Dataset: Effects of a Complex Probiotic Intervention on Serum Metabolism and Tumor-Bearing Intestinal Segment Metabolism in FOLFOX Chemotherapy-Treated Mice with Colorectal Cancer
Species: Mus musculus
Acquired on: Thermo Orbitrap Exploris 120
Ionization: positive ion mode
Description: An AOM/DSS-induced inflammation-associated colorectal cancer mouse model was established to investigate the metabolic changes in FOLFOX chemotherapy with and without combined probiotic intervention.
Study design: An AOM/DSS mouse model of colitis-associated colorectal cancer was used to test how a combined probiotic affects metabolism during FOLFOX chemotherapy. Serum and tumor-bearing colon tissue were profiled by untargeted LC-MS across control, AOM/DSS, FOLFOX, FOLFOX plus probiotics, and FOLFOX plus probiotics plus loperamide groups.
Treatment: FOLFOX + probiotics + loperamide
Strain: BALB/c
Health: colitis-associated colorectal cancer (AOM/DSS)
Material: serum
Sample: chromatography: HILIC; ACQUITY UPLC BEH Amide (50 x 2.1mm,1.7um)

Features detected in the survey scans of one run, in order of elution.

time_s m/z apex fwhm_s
165 140.002 2.2e6 23
165 176.139 7.7e5 5
165 165.051 7.1e5 22
165 533.151 2.8e5 4
165 158.129 1.8e5 18
165 228.010 1.3e5 3
165 125.071 9.7e4 19
165 170.129 9.3e4 9
165 104.992 6.9e4 6
166 276.180 2.9e6 3
166 111.055 2.4e6 15
166 177.134 1.7e6 3
166 269.090 8.2e5 3
166 231.134 7.5e5 3
166 393.118 7.0e5 3
166 89.071 6.8e5 15
166 409.091 6.4e5 2
166 221.042 6.2e5 3
166 191.105 5.3e5 5
166 83.060 4.3e5 19
166 108.056 4.3e5 13
166 86.060 3.2e5 3
166 199.001 2.9e5 22
166 142.035 2.8e5 23
166 261.144 2.6e5 3
166 349.073 2.5e5 4
166 299.100 2.2e5 3
166 146.081 2.1e5 3
166 365.047 2.0e5 4
166 517.174 1.8e5 4
166 244.177 1.7e5 10
166 206.150 1.6e5 5
166 281.054 1.3e5 3
166 200.997 1.2e5 20
166 292.156 1.2e5 4
166 189.135 1.1e5 7
166 210.112 1.1e5 3
166 158.972 1.1e5 14
166 182.032 8.4e4 22
166 157.975 8.2e4 11
166 168.064 7.8e4 5
166 350.112 7.5e4 7
167 190.097 2.9e6 5
167 253.116 2.3e6 3
167 196.023 2.2e6 5
167 220.108 1.5e6 10
167 233.063 1.5e6 6
167 230.139 1.1e6 3
167 191.081 1.1e6 8
167 117.048 1.0e6 9
167 302.160 5.7e5 3
167 161.071 4.9e5 5
167 148.097 4.8e5 3
167 203.081 4.3e5 11
167 332.134 3.8e5 6
167 97.076 2.2e5 18
167 85.028 2.0e5 3
167 98.071 2.0e5 18
167 174.079 2.0e5 5
167 169.076 1.9e5 16
167 249.037 1.9e5 6
167 245.066 1.6e5 6
167 237.098 1.3e5 13
167 193.097 1.1e5 9
167 97.040 1.1e5 10
167 174.055 1.1e5 8
167 172.063 1.0e5 5
167 210.073 9.8e4 5
167 192.113 9.6e4 3
167 261.040 9.3e4 7
167 265.077 9.2e4 3
167 284.029 9.0e4 4
167 144.113 8.9e4 8
167 145.076 8.9e4 8
167 144.138 8.7e4 19
167 183.088 8.7e4 5
167 162.055 8.2e4 4
167 227.043 8.0e4 5
167 172.097 7.0e4 7
167 180.049 2.9e6 5
167 239.100 2.1e6 3
167 224.113 1.5e6 3
167 246.095 1.3e6 4
167 267.095 8.3e5 3
167 255.074 6.4e5 3
167 197.103 4.8e5 3
167 206.102 4.5e5 3
167 283.069 3.8e5 3
167 244.079 3.1e5 9
167 262.069 2.6e5 4
167 291.105 1.9e5 3
167 584.136 1.8e5 3
167 548.161 1.4e5 5
167 337.109 1.4e5 4
167 184.045 9.7e4 9
167 242.100 9.0e4 10
167 100.112 8.3e4 7
167 266.075 7.2e4 3
168 158.067 2.9e6 3
168 582.120 2.2e6 3
168 279.039 1.4e6 5
168 282.013 9.9e5 3
168 566.142 7.2e5 3
168 263.061 7.0e5 5
168 462.077 6.8e5 3
168 323.040 6.5e5 3
168 116.047 5.9e5 3
168 220.557 5.8e5 3
168 402.057 5.1e5 3
168 278.574 4.9e5 3
168 219.136 3.2e5 5
168 159.065 2.7e5 3
168 459.102 2.7e5 4
168 266.035 2.6e5 3
168 115.061 2.5e5 3
168 307.026 2.3e5 7
168 151.039 2.3e5 3
168 98.035 2.3e5 3
168 203.040 2.1e5 5
168 265.592 2.1e5 3
168 264.145 2.0e5 3
168 184.003 2.0e5 4
168 379.064 1.9e5 8
168 254.150 1.8e5 3
168 437.055 1.6e5 3
168 342.035 1.4e5 3
168 559.117 1.2e5 4
168 142.977 9.6e4 3
168 360.127 9.6e4 5
168 107.049 8.3e4 11
168 316.081 8.2e4 3
168 261.077 7.5e4 6
168 175.560 7.4e4 3
169 290.076 2.5e6 3
169 200.044 1.4e6 3
169 140.068 1.4e6 5
169 383.116 1.2e6 5
169 156.042 5.7e5 5
169 435.057 5.6e5 3
169 245.149 5.4e5 8
169 399.080 2.0e5 4
169 587.130 1.8e5 3
169 158.996 1.7e5 5
169 200.546 1.6e5 3
169 348.078 9.8e4 5
169 339.060 9.7e4 3
169 274.570 8.0e5 3
169 212.114 4.3e5 3
169 286.107 2.7e5 4
169 330.098 1.2e5 5
169 265.116 1.1e5 5
169 364.053 9.9e4 5
169 225.085 9.7e4 3
169 292.127 9.3e4 4
169 130.159 7.7e4 21
170 293.063 2.4e6 3
170 278.076 1.7e6 4
170 259.115 1.7e6 3
170 552.330 1.4e6 3
170 390.105 1.3e6 6
170 530.829 1.2e6 2
170 541.817 9.2e5 2
170 263.074 7.2e5 6
170 111.016 6.1e5 7
170 359.124 5.7e5 7
170 574.313 5.7e5 3
170 102.055 5.7e5 6
170 275.089 5.2e5 3
170 294.050 5.0e5 4
170 363.090 4.4e5 6
170 302.084 3.2e5 5
170 151.058 3.1e5 5
170 295.126 3.1e5 3
170 286.090 2.8e5 5
170 430.162 2.6e5 7
170 302.065 2.2e5 5
170 386.124 2.1e5 5
170 87.026 1.6e5 4
170 126.990 1.4e5 9
170 243.134 1.2e5 4
170 134.032 1.2e5 5
170 171.113 1.2e5 10
170 224.089 1.1e5 6
170 304.061 9.7e4 6
170 202.069 9.6e4 5
170 315.087 9.0e4 7
170 291.032 7.8e4 3
170 252.157 7.3e4 5
171 406.079 1.2e6 7
171 348.134 6.4e5 3
171 247.094 5.6e5 3
171 346.222 4.9e5 2
171 319.103 4.2e5 3
171 117.102 3.8e5 8
171 165.066 3.0e5 17
171 103.087 2.5e5 4
171 264.061 2.3e5 7
171 397.079 1.8e5 3
171 161.128 1.7e5 12
171 74.060 1.6e5 34
